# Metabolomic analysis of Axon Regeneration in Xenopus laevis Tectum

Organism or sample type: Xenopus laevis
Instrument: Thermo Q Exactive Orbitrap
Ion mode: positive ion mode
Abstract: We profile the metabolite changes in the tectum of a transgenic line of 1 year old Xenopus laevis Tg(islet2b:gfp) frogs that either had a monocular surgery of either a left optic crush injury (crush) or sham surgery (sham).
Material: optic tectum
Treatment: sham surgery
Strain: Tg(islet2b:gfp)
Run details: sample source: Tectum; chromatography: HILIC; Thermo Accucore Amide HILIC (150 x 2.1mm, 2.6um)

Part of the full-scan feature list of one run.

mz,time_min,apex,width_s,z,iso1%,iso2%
233.0779,14.20,1.8e4,4,-,-,-
196.1439,14.20,1.8e4,4,-,-,-
94.0654,14.20,1.8e4,3,-,-,-
173.0780,14.20,1.8e4,8,-,-,-
112.0951,14.20,1.8e4,7,-,-,-
230.2108,14.20,1.8e4,4,-,-,-
294.2782,14.20,1.7e4,7,-,-,-
121.9743,14.20,1.7e4,7,-,-,-
242.2471,14.20,1.7e4,7,-,-,-
165.1382,14.20,1.7e4,7,-,-,-
675.3252,14.20,1.7e4,8,-,-,-
350.1657,14.20,1.7e4,7,-,-,-
391.1920,14.20,1.7e4,7,-,-,-
312.3614,14.20,1.7e4,4,-,-,-
543.2467,14.20,1.7e4,4,-,-,-
271.1507,14.20,1.7e4,4,-,-,-
541.2605,14.20,1.6e4,7,-,-,-
202.1432,14.20,1.6e4,7,-,-,-
713.4423,14.20,1.6e4,8,-,-,-
135.0146,14.20,1.6e4,4,-,-,-
294.9381,14.20,1.6e4,7,-,-,-
115.1229,14.20,1.6e4,7,-,-,-
200.2003,14.20,1.6e4,4,-,-,-
140.0679,14.20,1.6e4,5,-,-,-
520.3313,14.20,1.6e4,7,-,-,-
405.0519,14.20,1.6e4,5,-,-,-
362.9250,14.20,1.6e4,4,-,-,-
479.0941,14.20,1.5e4,7,-,-,-
137.0455,14.20,1.5e4,7,-,-,-
172.1327,14.20,1.5e4,4,-,-,-
387.0859,14.20,1.5e4,4,-,-,-
329.1714,14.20,1.5e4,4,-,-,-
243.1827,14.20,1.5e4,7,-,-,-
158.9637,14.20,1.5e4,7,-,-,-
213.1091,14.20,1.5e4,4,-,-,-
322.1343,14.20,1.5e4,8,-,-,-
604.4398,14.20,1.5e4,15,-,-,-
183.1753,14.20,1.5e4,4,-,-,-
90.9769,14.20,1.4e4,6,-,-,-
719.3510,14.20,1.4e4,9,-,-,-
560.4139,14.20,1.4e4,8,-,-,-
141.1019,14.20,1.4e4,7,-,-,-
212.1486,14.21,2.4e4,8,-,-,-
144.9817,14.27,8.3e4,6,-,-,-
102.0914,14.35,9.3e4,6,-,-,-
113.1073,14.37,2.5e5,4,-,-,-
79.9901,14.37,1.0e5,3,-,-,-
81.0451,14.37,2.5e4,4,-,-,-
79.9902,14.47,3.6e5,4,1,3,9
273.1664,14.47,3.5e5,4,1,14,-
203.1749,14.47,3.3e5,4,1,12,-
342.3356,14.47,3.1e5,4,1,22,-
300.3252,14.47,2.9e5,3,1,23,-
324.1502,14.47,2.7e5,4,1,25,-
144.9818,14.47,2.7e5,4,1,4,42
132.1017,14.47,2.5e5,3,1,6,11
155.1441,14.47,2.5e5,3,1,7,-
125.1072,14.47,2.4e5,4,1,6,-
87.1002,14.47,2.2e5,4,-,-,-
360.3613,14.47,2.2e5,4,1,23,-
263.0882,14.47,2.0e5,4,1,17,5
215.1249,14.47,1.9e5,4,1,8,-
153.1383,14.47,1.8e5,3,1,6,-
313.1975,14.47,1.7e5,4,1,12,-
116.1070,14.47,1.6e5,3,1,7,-
353.1443,14.47,1.5e5,4,1,29,-
217.1041,14.47,1.3e5,3,1,9,-
139.1227,14.47,1.3e5,4,1,12,-
97.0763,14.47,1.3e5,4,1,7,-
130.1588,14.47,1.2e5,4,1,7,-
277.1133,14.47,1.2e5,3,1,16,-
100.1123,14.47,1.2e5,4,1,7,-
641.3643,14.47,1.1e5,3,1,32,-
95.0607,14.47,1.1e5,4,-,-,-
196.2055,14.47,1.1e5,4,1,11,-
576.4089,14.47,1.0e5,4,1,36,-
532.3828,14.47,1.0e5,4,1,25,-
296.2939,14.47,1.0e5,4,1,14,-
620.4350,14.47,1.0e5,4,1,51,-
305.1561,14.47,9.8e4,4,1,9,-
664.4611,14.47,9.7e4,4,1,38,-
261.1301,14.47,9.5e4,4,1,11,-
118.0862,14.47,9.3e4,4,-,-,-
346.3094,14.47,9.2e4,4,1,30,-
193.1331,14.47,9.2e4,4,-,-,-
597.3383,14.47,9.1e4,4,1,38,-
296.2422,14.47,8.6e4,4,1,20,-
553.3122,14.47,8.5e4,4,1,27,-
119.1179,14.47,8.5e4,3,-,-,-
141.1383,14.47,8.4e4,4,-,-,-
240.1798,14.47,8.3e4,4,1,11,-
685.3906,14.47,8.0e4,4,1,21,-
308.2421,14.47,7.9e4,4,1,15,-
81.0452,14.47,7.5e4,3,-,-,-
87.0920,14.47,7.4e4,5,-,-,-
389.1764,14.47,7.2e4,4,1,20,-
336.2733,14.47,7.2e4,4,1,17,-
255.1559,14.47,7.1e4,3,-,-,-
708.4871,14.47,7.1e4,4,1,38,-
150.1274,14.47,6.9e4,3,-,-,-
